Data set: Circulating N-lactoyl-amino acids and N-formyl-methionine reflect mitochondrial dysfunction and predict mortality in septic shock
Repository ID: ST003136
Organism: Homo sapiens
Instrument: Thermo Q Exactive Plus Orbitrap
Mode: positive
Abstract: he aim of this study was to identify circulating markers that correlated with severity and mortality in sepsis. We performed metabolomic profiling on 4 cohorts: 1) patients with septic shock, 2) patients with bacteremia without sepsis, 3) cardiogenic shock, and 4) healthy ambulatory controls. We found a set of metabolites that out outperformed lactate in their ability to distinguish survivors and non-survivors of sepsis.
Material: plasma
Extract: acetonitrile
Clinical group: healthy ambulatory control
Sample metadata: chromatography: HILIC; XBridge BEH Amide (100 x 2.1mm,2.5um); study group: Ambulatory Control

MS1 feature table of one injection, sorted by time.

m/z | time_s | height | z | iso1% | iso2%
502.330 | 103 | 1.9e5 | - | - | -
71.072 | 103 | 1.4e5 | - | - | -
71.073 | 103 | 8.1e4 | - | - | -
128.107 | 103 | 7.1e4 | - | - | -
578.392 | 104 | 8.8e5 | 1 | 37 | -
508.340 | 104 | 8.7e5 | 1 | 33 | -
124.083 | 104 | 5.2e5 | - | - | -
528.310 | 104 | 3.9e5 | - | - | -
495.971 | 104 | 3.7e5 | - | - | -
104.105 | 104 | 2.9e5 | - | - | -
490.357 | 104 | 1.5e5 | - | - | -
124.334 | 104 | 1.4e5 | - | - | -
166.062 | 104 | 7.9e4 | - | - | -
104.107 | 105 | 7.1e5 | - | - | -
504.308 | 105 | 2.6e5 | - | - | -
110.184 | 105 | 1.7e5 | - | - | -
977.654 | 105 | 1.3e5 | - | - | -
132.102 | 105 | 7.0e4 | - | - | -
280.264 | 105 | 5.7e4 | - | - | -
780.456 | 107 | 3.4e5 | 1 | 38 | -
989.656 | 107 | 2.7e5 | - | - | -
87.398 | 107 | 2.0e5 | - | - | -
552.378 | 107 | 1.5e5 | - | - | -
479.333 | 107 | 1.2e5 | - | - | -
214.089 | 107 | 7.2e4 | - | - | -
500.276 | 108 | 4.2e5 | 1 | 28 | -
195.113 | 108 | 3.1e5 | - | - | -
516.307 | 108 | 2.0e5 | - | - | -
228.232 | 108 | 8.2e4 | - | - | -
416.336 | 108 | 8.0e4 | - | - | -
136.076 | 108 | 4.0e4 | - | - | -
424.342 | 109 | 1.0e6 | - | - | -
80.049 | 109 | 7.0e5 | - | - | -
705.581 | 109 | 4.4e5 | 1 | 18 | -
126.091 | 109 | 4.2e5 | - | - | -
730.593 | 109 | 3.9e5 | - | - | -
689.559 | 109 | 3.8e5 | - | - | -
154.086 | 109 | 1.8e5 | - | - | -
759.636 | 109 | 1.8e5 | 1 | 52 | -
130.086 | 109 | 1.6e5 | - | - | -
492.308 | 109 | 1.5e5 | - | - | -
627.534 | 109 | 1.5e5 | - | - | -
464.284 | 109 | 1.4e5 | - | - | -
111.055 | 109 | 1.3e5 | - | - | -
219.096 | 109 | 1.2e5 | - | - | -
341.252 | 109 | 1.0e5 | - | - | -
157.076 | 109 | 9.7e4 | - | - | -
168.102 | 109 | 9.4e4 | - | - | -
98.060 | 109 | 9.4e4 | - | - | -
85.040 | 109 | 9.2e4 | - | - | -
963.641 | 109 | 9.0e4 | - | - | -
227.139 | 109 | 8.4e4 | - | - | -
176.090 | 109 | 8.1e4 | - | - | -
124.076 | 109 | 8.0e4 | - | - | -
102.055 | 109 | 7.8e4 | - | - | -
717.589 | 109 | 7.7e4 | - | - | -
78.285 | 109 | 7.3e4 | - | - | -
175.034 | 109 | 7.0e4 | - | - | -
116.107 | 109 | 6.7e4 | - | - | -
279.159 | 109 | 4.9e4 | - | - | -
398.326 | 110 | 3.6e5 | 1 | 23 | -
72.081 | 110 | 2.8e5 | - | - | -
142.086 | 110 | 2.6e5 | - | - | -
904.590 | 110 | 2.0e5 | 1 | 73 | -
476.277 | 110 | 1.9e5 | - | - | -
872.769 | 110 | 1.8e5 | - | - | -
141.102 | 110 | 1.5e5 | - | - | -
182.069 | 110 | 1.3e5 | - | - | -
647.511 | 110 | 1.1e5 | - | - | -
725.557 | 110 | 1.1e5 | - | - | -
422.326 | 110 | 9.2e4 | - | - | -
124.051 | 110 | 9.0e4 | - | - | -
358.277 | 110 | 7.6e4 | - | - | -
800.671 | 110 | 7.6e4 | - | - | -
417.227 | 110 | 6.9e4 | - | - | -
180.102 | 110 | 4.9e4 | - | - | -
113.071 | 110 | 4.6e4 | - | - | -
199.144 | 111 | 3.3e5 | - | - | -
101.073 | 111 | 2.1e5 | - | - | -
490.291 | 111 | 1.9e5 | 1 | 32 | -
169.097 | 111 | 1.4e5 | - | - | -
394.295 | 111 | 1.1e5 | - | - | -
396.311 | 111 | 1.1e5 | - | - | -
386.326 | 111 | 1.0e5 | - | - | -
901.803 | 111 | 8.2e4 | - | - | -
112.076 | 111 | 5.6e4 | - | - | -
372.311 | 113 | 4.0e5 | 1 | 18 | -
192.160 | 113 | 9.5e4 | - | - | -
332.262 | 113 | 7.5e4 | - | - | -
182.118 | 113 | 6.8e4 | - | - | -
896.768 | 113 | 6.3e4 | - | - | -
97.040 | 113 | 6.2e4 | - | - | -
138.091 | 113 | 4.8e4 | - | - | -
313.153 | 113 | 4.3e4 | - | - | -
213.098 | 114 | 9.9e5 | 1 | 9 | -
218.092 | 114 | 8.2e5 | - | - | -
370.295 | 114 | 7.0e5 | 1 | 23 | -
185.103 | 114 | 1.7e5 | - | - | -
145.076 | 114 | 1.5e5 | - | - | -
86.060 | 114 | 1.5e5 | - | - | -
359.298 | 114 | 1.4e5 | - | - | -
181.097 | 114 | 1.4e5 | - | - | -
902.816 | 114 | 1.4e5 | 1 | 70 | -
540.365 | 114 | 1.1e5 | - | - | -
392.279 | 114 | 1.1e5 | - | - | -
873.772 | 114 | 1.1e5 | - | - | -
349.139 | 114 | 1.0e5 | - | - | -
330.246 | 114 | 9.7e4 | - | - | -
337.142 | 114 | 9.5e4 | - | - | -
846.754 | 114 | 9.5e4 | - | - | -
850.782 | 114 | 8.2e4 | 1 | 55 | -
258.156 | 114 | 6.8e4 | - | - | -
382.295 | 114 | 6.6e4 | - | - | -
115.050 | 114 | 6.4e4 | - | - | -
151.079 | 114 | 6.4e4 | - | - | -
723.540 | 114 | 6.1e4 | - | - | -
605.237 | 114 | 5.8e4 | - | - | -
454.328 | 114 | 5.5e4 | - | - | -
804.551 | 114 | 5.2e4 | - | - | -
119.090 | 114 | 5.2e4 | - | - | -
899.788 | 114 | 4.9e4 | - | - | -
846.666 | 114 | 4.7e4 | - | - | -
822.753 | 114 | 4.4e4 | - | - | -
187.126 | 114 | 4.2e4 | - | - | -
199.001 | 115 | 5.3e5 | - | - | -
173.071 | 115 | 3.8e5 | 1 | 13 | -
196.097 | 115 | 1.7e5 | - | - | -
146.980 | 115 | 1.4e5 | - | - | -
157.975 | 115 | 1.1e5 | - | - | -
849.773 | 115 | 8.9e4 | - | - | -
174.079 | 115 | 6.5e4 | - | - | -
155.107 | 115 | 5.8e4 | - | - | -
170.071 | 115 | 5.3e4 | - | - | -
115.095 | 115 | 4.3e4 | - | - | -
89.059 | 116 | 7.4e4 | - | - | -
178.090 | 116 | 4.9e4 | - | - | -
111.092 | 116 | 4.2e4 | - | - | -
562.328 | 117 | 2.0e5 | 1 | 33 | -
328.233 | 117 | 1.6e5 | - | - | -
560.311 | 117 | 1.3e5 | 1 | 48 | -
900.800 | 117 | 1.1e5 | - | - | -
898.784 | 117 | 8.2e4 | - | - | -
161.019 | 117 | 7.4e4 | - | - | -
199.180 | 117 | 7.4e4 | - | - | -
212.149 | 117 | 7.3e4 | - | - | -
82.053 | 117 | 5.8e4 | - | - | -
138.066 | 117 | 5.4e4 | - | - | -
230.140 | 117 | 5.2e4 | - | - | -
140.071 | 117 | 5.0e4 | - | - | -
913.796 | 117 | 4.8e4 | - | - | -
289.248 | 117 | 4.2e4 | - | - | -
283.175 | 119 | 9.0e5 | - | - | -
195.123 | 119 | 7.6e5 | 1 | 10 | -
327.201 | 119 | 6.6e5 | - | - | -
256.175 | 119 | 4.8e5 | 1 | 15 | -
874.785 | 119 | 3.4e5 | - | - | -
200.997 | 119 | 2.4e5 | - | - | -
372.259 | 119 | 2.0e5 | 1 | 20 | -
158.060 | 119 | 1.4e5 | - | - | -
877.804 | 119 | 1.4e5 | - | - | -
147.055 | 119 | 8.2e4 | - | - | -
305.157 | 119 | 7.8e4 | - | - | -
168.066 | 119 | 7.6e4 | - | - | -
590.322 | 119 | 7.2e4 | - | - | -
167.082 | 119 | 7.1e4 | - | - | -
133.086 | 119 | 6.8e4 | - | - | -
183.065 | 119 | 6.3e4 | - | - | -
582.296 | 119 | 6.2e4 | - | - | -
559.298 | 119 | 6.1e4 | - | - | -
139.988 | 119 | 5.9e4 | - | - | -
321.131 | 119 | 5.9e4 | - | - | -
135.080 | 119 | 5.8e4 | - | - | -
149.071 | 119 | 5.5e4 | - | - | -
329.005 | 119 | 5.0e4 | - | - | -
566.321 | 120 | 2.6e5 | 1 | 28 | -
848.769 | 120 | 1.5e5 | - | - | -
240.181 | 120 | 9.2e4 | - | - | -
183.113 | 120 | 7.4e4 | - | - | -
105.037 | 120 | 6.9e4 | - | - | -
536.296 | 120 | 6.1e4 | - | - | -
96.044 | 120 | 5.8e4 | - | - | -
118.086 | 121 | 8.7e5 | - | - | -
80.049 | 121 | 5.5e5 | 1 | 11 | -
371.227 | 121 | 2.8e5 | 1 | 23 | -
416.285 | 121 | 1.4e5 | - | - | -
284.207 | 121 | 1.3e5 | - | - | -
89.060 | 121 | 8.5e4 | - | - | -
166.086 | 121 | 5.0e4 | - | - | -
227.175 | 121 | 4.5e4 | - | - | -
174.112 | 121 | 4.1e4 | - | - | -
876.799 | 122 | 2.5e5 | - | - | -
875.788 | 122 | 2.0e5 | - | - | -
243.182 | 122 | 1.6e5 | - | - | -
409.183 | 122 | 1.5e5 | - | - | -
393.209 | 122 | 1.3e5 | - | - | -
169.035 | 122 | 1.2e5 | - | - | -
365.157 | 122 | 1.2e5 | - | - | -
125.107 | 122 | 9.8e4 | - | - | -
207.110 | 122 | 9.4e4 | - | - | -
524.318 | 122 | 7.5e4 | - | - | -
